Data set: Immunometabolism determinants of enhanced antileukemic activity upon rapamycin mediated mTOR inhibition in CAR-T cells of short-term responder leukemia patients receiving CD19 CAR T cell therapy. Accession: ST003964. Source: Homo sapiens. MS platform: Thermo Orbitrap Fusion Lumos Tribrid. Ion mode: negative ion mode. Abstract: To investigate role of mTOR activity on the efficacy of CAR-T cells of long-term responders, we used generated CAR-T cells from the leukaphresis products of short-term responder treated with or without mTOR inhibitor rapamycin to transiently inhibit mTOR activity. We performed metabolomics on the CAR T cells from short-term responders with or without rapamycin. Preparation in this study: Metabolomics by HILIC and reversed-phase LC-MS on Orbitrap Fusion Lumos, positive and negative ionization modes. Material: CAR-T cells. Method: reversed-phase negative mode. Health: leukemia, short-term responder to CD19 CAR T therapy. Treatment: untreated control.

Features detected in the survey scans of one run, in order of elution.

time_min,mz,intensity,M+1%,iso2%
16.69,369.016,4.1e5,-,-
16.69,571.002,3.9e5,-,-
16.69,729.017,3.4e5,-,-
16.69,701.022,3.4e5,-,-
16.69,573.037,2.8e5,-,-
16.69,520.910,2.7e5,-,-
16.70,531.009,6.7e5,-,-
16.70,420.993,6.4e5,-,-
16.70,483.045,5.6e5,-,-
16.70,575.015,4.5e5,-,-
16.70,368.981,3.3e5,-,-
16.70,623.016,2.7e5,-,-
16.70,372.974,2.6e5,-,-
16.70,627.007,2.5e5,-,-
16.70,233.004,2.4e5,-,-
16.71,530.989,2.7e5,-,-
16.71,581.044,2.3e5,-,-
16.72,512.999,4.7e5,-,-
16.72,493.049,2.9e5,-,-
16.73,545.025,6.1e5,-,-
16.73,490.996,5.7e5,-,-
16.73,304.985,4.8e5,-,-
16.73,410.990,4.2e5,-,-
16.73,206.988,3.8e5,-,-
16.73,526.996,3.6e5,-,-
16.73,496.987,3.2e5,-,-
16.73,591.009,3.1e5,-,-
16.73,609.038,3.0e5,-,-
16.73,639.028,2.7e5,-,-
16.73,223.020,2.6e5,-,-
16.73,547.058,2.5e5,-,-
16.73,401.042,2.4e5,-,-
16.73,331.020,2.2e5,-,-
16.73,164.997,2.1e5,-,-
16.74,388.986,5.0e5,-,-
16.74,611.034,4.5e5,-,-
16.74,383.189,4.3e5,-,-
16.74,711.027,3.5e5,-,-
16.74,494.990,2.9e5,-,-
16.74,229.009,2.7e5,-,-
